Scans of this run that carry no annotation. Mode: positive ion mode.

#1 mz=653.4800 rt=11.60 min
#m/e|I
135.080|2
293.160|2
355.245|3
369.207|8
370.212|3
371.225|100
372.227|32
372.286|4
373.222|5
375.210|4
389.235|23
389.295|2
390.236|7
391.249|2
503.268|2
598.295|2

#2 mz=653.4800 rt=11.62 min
#m/e|I
107.082|2
135.118|2
163.125|2
203.172|2
217.075|2
269.109|2
272.246|2
281.194|2
307.231|2
311.667|2
355.247|3
367.190|3
369.209|6
370.206|5
371.224|100
372.228|25
373.232|6
376.325|2
380.281|2
389.237|21
390.242|8
412.245|3

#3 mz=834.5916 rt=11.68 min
#m/e|I
146.982|49
184.072|100
319.194|14
387.037|11
445.270|12
470.306|12
540.189|12
577.520|13
585.012|11
605.546|13
629.548|15
649.509|20
650.525|27
651.525|39
652.522|16
652.540|13
773.501|18
774.509|15
775.522|15
776.521|16
832.575|13
834.595|44

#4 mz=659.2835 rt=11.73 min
#m/e|I
95.084|7
157.136|8
184.083|7
209.089|6
254.964|6
269.001|6
298.026|7
337.176|6
339.185|8
343.186|6
347.218|9
351.231|10
353.242|18
354.250|6
377.247|11
379.769|6
429.157|7
437.872|6
449.302|7
499.107|7
526.342|8
659.284|100

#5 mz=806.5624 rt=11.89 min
#m/e|I
95.084|7
98.986|5
125.003|6
146.981|11
184.074|100
185.070|5
293.058|5
383.015|5
383.100|5
468.082|5
468.215|5
478.329|5
556.294|5
594.150|6
603.540|7
604.540|7
610.650|5
625.519|19
746.505|8
749.503|13
804.541|5
806.561|11

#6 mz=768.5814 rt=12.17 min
#m/e|I
97.099|17
146.979|27
184.072|100
195.011|13
265.040|8
290.091|8
341.302|10
392.731|10
455.295|8
483.242|8
485.318|8
507.331|9
508.973|9
563.527|15
589.439|8
609.784|8
707.504|13
709.512|43
710.509|18
711.511|11
766.576|37
768.580|29

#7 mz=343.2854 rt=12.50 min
#m/e|I
80.944|6
98.984|7
104.103|4
104.127|4
116.104|5
124.997|15
135.133|4
143.016|4
145.109|4
182.104|4
184.073|100
185.076|6
185.102|5
198.872|4
201.120|4
208.204|4
214.905|4
256.263|9
264.268|49
265.274|9
306.165|4
341.262|4

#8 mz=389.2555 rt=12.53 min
#m/e|I
104.109|16
136.932|27
162.948|71
172.964|14
180.955|40
222.024|13
236.961|13
239.137|15
240.029|35
244.138|13
248.146|13
252.144|13
264.270|33
265.273|17
287.173|13
294.209|18
350.724|13
362.260|100
362.358|16
362.758|29
371.261|40
380.769|21

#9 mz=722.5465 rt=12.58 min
#m/e|I
104.111|2
125.002|4
146.981|22
184.074|29
185.078|10
264.266|5
280.262|7
371.261|2
378.920|2
502.499|12
503.493|3
520.501|8
521.507|4
539.522|5
542.489|100
543.491|25
666.480|96
667.484|24
693.018|6
693.510|4
694.024|2
722.556|6

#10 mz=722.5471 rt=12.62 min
#m/e|I
146.980|24
184.073|30
185.078|3
186.080|4
247.246|3
264.263|9
280.270|4
364.029|5
502.496|11
503.492|5
520.510|13
521.509|4
539.520|3
542.490|100
543.491|16
622.457|3
666.482|86
667.482|19
667.573|4
693.007|3
720.579|4
722.554|5

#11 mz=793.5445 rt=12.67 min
#m/e|I
107.087|4
136.081|4
146.981|7
184.073|100
185.078|12
186.073|6
187.141|4
523.271|4
542.492|7
543.492|4
621.473|5
649.504|4
652.512|4
666.478|15
668.477|4
722.943|4
725.555|8
726.558|6
727.552|4
735.528|8
736.534|6
791.624|5

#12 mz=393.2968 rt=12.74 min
#m/e|I
104.105|15
124.994|18
126.984|19
136.934|11
149.023|33
152.995|12
162.943|14
180.957|15
184.075|12
198.965|17
240.030|19
248.146|12
260.171|12
264.273|18
281.170|21
339.220|12
362.261|26
371.756|13
380.258|12
380.767|15
391.214|15
393.296|100

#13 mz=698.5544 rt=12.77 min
#m/e|I
104.106|7
123.121|7
125.001|11
166.056|6
184.073|100
185.078|8
195.006|6
252.270|11
262.258|7
264.066|6
264.267|23
265.263|7
269.057|7
288.219|6
308.289|6
311.179|6
313.278|8
393.923|14
480.185|6
482.346|7
518.474|8
521.513|8

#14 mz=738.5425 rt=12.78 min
#m/e|I
123.120|3
125.003|6
146.981|5
184.073|61
185.077|9
186.079|3
186.103|3
265.255|4
282.282|7
311.255|3
354.203|3
421.167|3
428.659|3
558.470|4
598.490|3
624.831|3
630.075|3
674.856|3
679.477|3
736.467|3
736.534|4
738.548|100

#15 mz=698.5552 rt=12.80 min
#m/e|I
89.125|8
105.112|7
125.000|9
166.064|9
171.097|8
171.126|10
184.074|100
185.075|10
247.238|8
252.265|14
264.276|18
265.276|11
271.019|9
286.320|10
307.273|7
311.288|7
360.247|7
456.711|9
477.898|8
520.497|11
533.324|8
668.383|8

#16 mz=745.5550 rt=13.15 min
#m/e|I
119.084|3
125.002|5
131.084|5
135.117|3
159.118|3
184.073|100
185.076|12
201.164|3
203.182|4
292.298|6
359.257|20
360.257|5
361.273|19
362.275|4
385.273|6
388.261|6
390.271|5
601.510|4
602.507|3
607.511|6
701.445|3
745.548|4

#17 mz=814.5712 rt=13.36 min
#m/e|I
125.002|3
146.982|12
184.074|100
185.076|13
186.076|9
478.333|4
609.526|4
629.490|5
630.491|3
631.513|3
751.506|3
753.482|3
754.482|3
755.493|12
756.498|6
771.477|2
804.555|3
810.591|4
811.601|5
812.558|4
812.590|4
814.565|7

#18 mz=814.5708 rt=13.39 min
#m/e|I
124.998|4
146.983|10
173.130|2
184.073|100
185.076|9
186.076|8
279.264|2
502.338|3
527.345|2
629.479|3
631.505|4
632.504|5
753.479|6
754.469|6
755.497|15
756.495|5
771.489|2
810.587|3
811.597|3
812.547|5
812.591|3
814.568|7

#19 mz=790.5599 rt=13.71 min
#m/e|I
146.981|9
164.008|4
184.073|100
185.075|7
607.497|3
608.508|3
649.519|4
650.515|2
653.566|3
729.487|3
730.493|4
731.496|10
732.498|4
788.552|3
788.606|3
790.561|10

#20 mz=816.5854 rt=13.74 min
#m/e|I
104.108|4
125.003|4
146.980|22
184.073|100
185.077|13
611.547|4
612.541|5
631.507|5
633.513|16
634.523|9
635.492|3
635.540|5
638.607|5
755.496|7
757.505|33
758.520|16
759.521|4
813.619|3
814.520|6
814.555|6
814.598|6
816.579|24

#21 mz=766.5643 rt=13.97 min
#m/e|I
124.999|8
146.979|6
164.007|3
184.073|100
185.075|14
186.080|6
330.278|4
341.303|8
361.275|3
453.077|4
584.516|3
585.498|3
627.531|22
628.540|10
629.550|3
705.469|4
707.498|7
708.502|6
715.982|3
763.602|3
764.553|6
766.562|9

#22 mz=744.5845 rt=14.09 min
#m/e|I
121.098|3
124.019|4
164.007|5
184.073|100
185.077|5
193.121|4
259.163|3
267.258|3
308.282|5
339.290|4
455.984|5
481.315|3
581.393|4
603.529|8
604.524|6
605.554|14
606.547|6
670.948|4
682.463|5
686.810|4
703.536|4
744.589|11

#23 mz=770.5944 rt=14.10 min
#m/e|I
95.092|6
111.117|8
120.964|7
123.079|5
146.980|8
184.074|100
185.076|9
199.172|5
341.304|7
461.748|5
502.666|6
585.483|5
611.535|7
627.527|25
628.542|9
629.559|15
630.537|7
723.489|5
731.499|6
768.554|10
768.596|12
770.606|9

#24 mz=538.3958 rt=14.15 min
#m/e|I
146.951|7
149.135|7
151.123|7
190.876|8
231.091|6
252.264|6
256.258|6
264.267|100
265.273|32
274.794|6
276.850|6
278.286|8
281.301|10
282.278|83
283.287|26
298.789|7
299.304|29
369.207|11
381.799|8
447.255|6
494.194|8
538.393|50

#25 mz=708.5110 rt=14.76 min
#m/e|I
383.142|6
439.205|31
440.212|7
495.265|100
496.266|47
496.346|3
497.270|5
551.328|92
552.330|33
553.335|7
554.340|3
607.389|96
608.391|47
609.396|14
610.399|3
663.453|90
664.459|41
665.465|12
705.975|3
706.499|5
706.747|3
708.514|5

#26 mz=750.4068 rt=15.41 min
#m/e|I
195.769|6
303.167|7
361.253|6
419.194|6
538.346|6
574.871|9
612.398|6
687.552|6
693.339|12
694.368|14
695.333|6
705.980|8
709.374|100
710.381|68
710.583|9
711.381|69
712.381|8
713.389|6
714.051|6
720.474|6
746.480|6
746.779|9

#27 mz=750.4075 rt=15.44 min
#m/e|I
115.965|6
186.000|8
288.186|6
294.317|6
361.283|6
385.285|8
401.205|9
467.294|8
479.305|6
489.965|7
613.004|7
640.072|7
669.784|8
690.802|10
693.344|7
693.385|8
709.381|100
710.379|40
711.381|42
712.388|28
713.386|6
723.474|6

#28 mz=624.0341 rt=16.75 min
#m/e|I
393.973|2
455.986|3
475.990|2
477.990|6
540.006|11
558.017|4
622.030|100
624.036|3

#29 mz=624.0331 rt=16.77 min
#m/e|I
331.956|2
393.970|3
413.977|2
415.974|3
455.983|4
475.992|4
477.987|8
540.004|15
541.009|3
558.018|5
622.028|100
624.032|3

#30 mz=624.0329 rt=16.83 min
#m/e|I
393.972|4
395.960|2
413.976|2
455.983|2
475.992|3
477.986|6
540.006|13
541.009|2
558.018|5
622.029|100
624.027|3

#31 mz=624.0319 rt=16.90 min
#m/e|I
331.952|2
351.966|3
393.972|3
413.974|3
415.971|3
455.984|2
475.994|3
477.987|6
540.006|14
541.008|2
558.015|4
622.029|100

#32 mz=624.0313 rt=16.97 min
#m/e|I
393.970|4
413.976|2
455.987|3
475.993|3
477.986|4
540.005|14
541.010|3
558.016|5
622.029|100
624.032|3

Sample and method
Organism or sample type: Mus musculus
Acquired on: maXis
Preparation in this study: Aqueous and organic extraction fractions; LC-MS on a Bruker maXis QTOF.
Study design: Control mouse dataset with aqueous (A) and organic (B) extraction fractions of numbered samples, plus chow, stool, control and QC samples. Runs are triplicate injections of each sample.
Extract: aqueous
Study: Mouse dataset
